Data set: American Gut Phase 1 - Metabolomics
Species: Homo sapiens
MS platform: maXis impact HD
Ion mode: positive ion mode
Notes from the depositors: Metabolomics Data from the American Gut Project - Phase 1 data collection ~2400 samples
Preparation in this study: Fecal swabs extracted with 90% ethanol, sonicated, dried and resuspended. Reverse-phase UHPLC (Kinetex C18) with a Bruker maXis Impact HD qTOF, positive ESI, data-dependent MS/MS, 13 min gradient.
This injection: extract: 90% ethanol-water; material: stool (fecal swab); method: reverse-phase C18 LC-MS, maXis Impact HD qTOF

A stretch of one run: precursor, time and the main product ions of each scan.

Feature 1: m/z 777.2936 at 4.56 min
> 25 %: 777.2907 | 5–25 %: 177.1173	215.0360	359.0812	386.0866	430.1154	431.1241	611.2722	696.1794	773.3325

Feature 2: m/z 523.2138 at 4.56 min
> 25 %: 523.2177 | 5–25 %: 87.0446	117.0675	143.0832	155.0839	201.1255	463.1906	464.2011	521.3157	521.3899

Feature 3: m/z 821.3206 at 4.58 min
> 25 %: 821.3188 | 5–25 %: 193.0479	386.0974	800.3417	817.3786 | ≤ 5 %: 383.2014	455.1422	463.2476	465.2056	818.1655

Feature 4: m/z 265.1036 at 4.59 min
> 25 %: 265.1005 | 5–25 %: 143.9316	180.0995	181.1248	199.1494	202.0096	233.1261	244.1350	246.9733	253.1432

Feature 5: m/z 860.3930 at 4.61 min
> 25 %: 177.1127	193.0496	385.0954	429.1135	860.3973 | 5–25 %: 359.0722	386.1017	699.8619	844.3718	857.4203

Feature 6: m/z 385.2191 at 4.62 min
> 25 %: 385.2206 | 5–25 %: 165.0864	383.1625	383.2070 | ≤ 5 %: 209.1615	296.1841	323.1759	327.2288	356.0693	371.2469

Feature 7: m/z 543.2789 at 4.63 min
> 25 %: 543.2781 | 5–25 %: 89.0622	201.1218	219.1446	241.1227	361.1570	541.1812	541.2252 | ≤ 5 %: 155.1013	186.1313

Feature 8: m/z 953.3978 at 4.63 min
> 25 %: 949.4519	953.4050 | 5–25 %: 386.0949	401.1733	429.1217	557.3595	596.6273	718.1307	950.2654	951.4530

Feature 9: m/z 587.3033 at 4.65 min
> 25 %: 587.3047 | 5–25 %: 89.0617	229.9635	255.1495	298.6752	299.0471	527.2167	583.8144	585.2542	585.3389

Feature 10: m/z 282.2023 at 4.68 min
> 25 %: 282.2057 | 5–25 %: 123.0789	125.0314	133.0836	153.1289	181.0980	196.9010	201.1241	242.8401	264.9310

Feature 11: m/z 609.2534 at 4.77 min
> 25 %: 609.2545 | 5–25 %: 133.0807	227.1434	271.1700	489.2166	549.2394	550.2374	605.3546	606.3549	607.4122

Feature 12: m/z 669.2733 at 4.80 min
> 25 %: 609.2565	669.2699 | 5–25 %: 143.0797	169.1180	330.1212	407.2063	549.2306	609.2340	611.2641	635.4000

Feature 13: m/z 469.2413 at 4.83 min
> 25 %: 467.2172	469.2406 | 5–25 %: 107.0873	146.1064	147.1219	158.0822	215.1228	231.1808	409.1898	467.3156

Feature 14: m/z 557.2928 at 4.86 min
> 25 %: 557.2932 | 5–25 %: 555.2647 | ≤ 5 %: 161.0972	309.2527	371.1881	481.2758	516.1053	526.8046	541.3867	554.2685

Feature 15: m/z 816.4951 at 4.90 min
> 25 %: 215.1273	816.5038 | 5–25 %: 197.1112	216.1287	241.1479	303.1783	638.3743	812.4128	813.2848	814.8291

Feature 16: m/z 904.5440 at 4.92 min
> 25 %: 215.1264	904.5470 | 5–25 %: 171.0947	197.1150	259.1529	303.1791	383.0979	489.2779	753.7225	901.3815

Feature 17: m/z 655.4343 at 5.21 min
> 25 %: 325.2514	371.2571	372.2604	389.2684 | 5–25 %: 98.9845	147.1165	326.2532	353.2468	390.2719	655.4325

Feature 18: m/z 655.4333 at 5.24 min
> 25 %: 325.2515	371.2569	372.2602	389.2662 | 5–25 %: 98.9839	147.1168	326.2550	353.2452	373.2626	655.4337

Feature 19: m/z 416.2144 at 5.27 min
> 25 %: 119.0854 | 5–25 %: 120.0879	135.0816

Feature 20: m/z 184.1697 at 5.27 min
> 25 %: 184.1725 | 5–25 %: 105.0346	113.9630	141.9498	147.1136	155.1279	155.8783

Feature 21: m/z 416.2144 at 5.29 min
> 25 %: 119.0861 | 5–25 %: 120.0879	135.0792 | ≤ 5 %: 129.0507	147.0639

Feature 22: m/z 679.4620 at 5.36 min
> 25 %: 679.4611 | ≤ 5 %: 95.0845	129.0705	199.1512	215.1301	497.2908	499.2758	539.2847	559.2750	677.4520

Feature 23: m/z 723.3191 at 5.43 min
> 25 %: 357.2775	415.2805	723.3168 | 5–25 %: 358.2829	407.1155	603.2771	625.3511	663.3010	665.3082	667.3267

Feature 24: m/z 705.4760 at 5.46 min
> 25 %: 357.2784 | 5–25 %: 337.2533	339.2648	355.2613	358.2815	373.2741 | ≤ 5 %: 215.1797	247.1641	356.2651	375.2918

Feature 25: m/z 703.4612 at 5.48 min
> 25 %: 355.2617	356.2642	357.2759	373.2731	374.2756 | 5–25 %: 285.1856	337.2536	338.2608	345.2081	375.2818

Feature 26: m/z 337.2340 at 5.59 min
> 25 %: 337.2305 | 5–25 %: 85.0673	89.0587	145.1031	157.0962	177.1076	207.1314	227.0993	275.2269	290.0692

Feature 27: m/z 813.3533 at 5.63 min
> 25 %: 813.3544 | 5–25 %: 157.0988	215.1258	251.1770	311.1958	693.3016	751.3485	753.3296	754.3301	811.3779

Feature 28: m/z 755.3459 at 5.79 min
> 25 %: 753.3654	755.3507 | 5–25 %: 177.1118	313.2133	515.2608	575.2906	635.3086	693.3427	695.3378	696.3373

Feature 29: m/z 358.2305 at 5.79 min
> 25 %: 107.0878	177.1629 | 5–25 %: 79.0529	81.0710	93.0713	95.0469	95.0848	121.1022	135.1138	237.1852

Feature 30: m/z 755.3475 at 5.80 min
> 25 %: 695.3283	753.3659	755.3511 | 5–25 %: 453.2516	515.2641	633.3251	635.3016	693.3382	694.3434	696.3215

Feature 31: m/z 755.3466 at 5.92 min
> 25 %: 695.3237	753.4977	755.3488 | 5–25 %: 171.1153	253.1950	395.2218	515.2666	635.2999	696.3348	753.3758

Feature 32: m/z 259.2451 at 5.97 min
> 25 %: 230.2469	240.2312	259.2455 | 5–25 %: 212.2368	231.2498 | ≤ 5 %: 241.2329

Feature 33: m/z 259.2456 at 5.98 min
> 25 %: 230.2469	240.2316	259.2451 | 5–25 %: 212.2363	231.2506 | ≤ 5 %: 241.2373

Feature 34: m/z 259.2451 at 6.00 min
> 25 %: 230.2475	240.2313	259.2456 | 5–25 %: 212.2363	231.2511	241.2353 | ≤ 5 %: 213.2406

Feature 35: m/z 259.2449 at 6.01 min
> 25 %: 230.2469	240.2317 | 5–25 %: 212.2361	231.2502	241.2378	259.2458

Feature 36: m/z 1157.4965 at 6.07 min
> 25 %: 577.1309	1155.5107	1157.4988 | 5–25 %: 181.0993	183.1152	578.1387	1039.4641	1097.4890	1098.4673	1153.4884

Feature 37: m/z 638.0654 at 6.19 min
> 25 %: 89.0602	133.0856	177.1125	221.1373	247.2048	291.2301	636.4042	638.0594 | 5–25 %: 124.0809	188.1038

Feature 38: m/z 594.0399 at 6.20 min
> 25 %: 89.0606	121.0651	133.0853	177.1117	291.2298	594.0321 | 5–25 %: 85.1027	87.0450	247.2037	592.0480

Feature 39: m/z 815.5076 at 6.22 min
> 25 %: 89.0606	133.0856	813.0110	813.5125 | 5–25 %: 87.0451	177.1116	247.2053	291.2318	811.5383	812.5428

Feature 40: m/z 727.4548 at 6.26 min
> 25 %: 89.0606	133.0855	177.1122	724.9580	725.4605 | 5–25 %: 199.1257	221.1382	243.1513	247.2050	291.2324

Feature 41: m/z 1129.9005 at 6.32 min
> 25 %: 359.2942	360.2975	753.6030 | 5–25 %: 341.2827	735.5933	754.6061 | ≤ 5 %: 195.1376	249.1835	323.2728	755.6110

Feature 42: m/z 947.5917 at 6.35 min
> 25 %: 947.5910 | 5–25 %: 943.6382 | ≤ 5 %: 89.0610	133.0860	177.1077	292.2335	861.4796	862.4794	944.6443	945.6375

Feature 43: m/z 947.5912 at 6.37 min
> 25 %: 947.5904 | 5–25 %: 943.6378 | ≤ 5 %: 133.0838	177.1139	291.2316	861.4839	893.4496	944.6381	945.4797	945.6251

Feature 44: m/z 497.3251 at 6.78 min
> 25 %: 89.0609	495.2918	497.3211 | 5–25 %: 133.0853	155.0983	166.0904	177.1120	375.2499	435.2698	486.3336

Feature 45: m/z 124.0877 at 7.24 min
> 25 %: 124.0876 | 5–25 %: 83.0872 | ≤ 5 %: 83.0582

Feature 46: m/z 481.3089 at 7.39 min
> 25 %: 283.2644	481.3066 | 5–25 %: 89.0615	133.0861	177.1120	284.2643 | ≤ 5 %: 166.0896	210.1140	478.8405	479.3438

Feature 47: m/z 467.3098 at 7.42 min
> 25 %: 133.0849	467.3093 | 5–25 %: 89.0613	124.0797	155.0995	177.1107	221.1418	283.2661	351.2079	456.3107

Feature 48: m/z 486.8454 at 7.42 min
> 25 %: 89.0611	124.0791	133.0856	188.0990	210.1187	373.2193	478.3322	478.8313	486.8504 | 5–25 %: 199.1298

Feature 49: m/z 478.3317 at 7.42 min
> 25 %: 89.0608	97.1029	144.0769	166.0848	177.1132	210.1162	221.1420	232.1274	283.2617 | 5–25 %: 157.1210

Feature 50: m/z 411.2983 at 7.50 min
> 25 %: 411.2989 | 5–25 %: 111.0848	125.1334	135.0799	163.1516	177.1618	197.1127	198.1168	245.2005	409.3480

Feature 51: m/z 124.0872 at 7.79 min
> 25 %: 124.0868 | 5–25 %: 123.0919	124.0366 | ≤ 5 %: 123.0680	123.1160

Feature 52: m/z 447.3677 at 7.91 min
> 25 %: 297.2794 | 5–25 %: 125.1236	183.1721	191.1825	195.1253	298.2743	299.2853	301.2140	445.2417	445.3198

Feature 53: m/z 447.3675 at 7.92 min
> 25 %: 183.1759	297.2777 | 5–25 %: 83.0579	98.9855	137.0981	298.2734	312.3241	385.2917	401.3605	445.3773

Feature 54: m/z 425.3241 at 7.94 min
> 25 %: 409.3467	425.3261 | 5–25 %: 81.0709	147.1186	161.1373	217.1584	218.1642	256.1122	391.3414	423.3824

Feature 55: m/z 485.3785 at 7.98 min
> 25 %: 483.3242	485.3787 | 5–25 %: 87.0418	119.0844	155.0618	175.1481	229.1966	311.2969	466.4112 | ≤ 5 %: 482.2403

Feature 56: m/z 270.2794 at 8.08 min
> 25 %: 270.2758 | 5–25 %: 97.1036	157.0888	197.9184	268.2600 | ≤ 5 %: 85.1026	214.1187

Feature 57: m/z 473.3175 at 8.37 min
> 25 %: 249.0669	305.1293	361.1935	417.2563	473.3210 | 5–25 %: 306.1314	362.1978	411.3474	418.2608	471.3328

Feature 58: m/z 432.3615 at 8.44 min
> 25 %: 98.9845	167.0712	191.1054	432.3576 | 5–25 %: 81.0742	109.1031	116.9946	152.0814	189.0907	191.1895

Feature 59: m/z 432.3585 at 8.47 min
> 25 %: 98.9841	164.0837	191.1062	432.3577 | 5–25 %: 116.9965	152.0825	163.1089	189.0888	325.3073	414.3463

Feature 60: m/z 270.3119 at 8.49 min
> 25 %: 270.3145 | 5–25 %: 85.0989 | ≤ 5 %: 184.1164
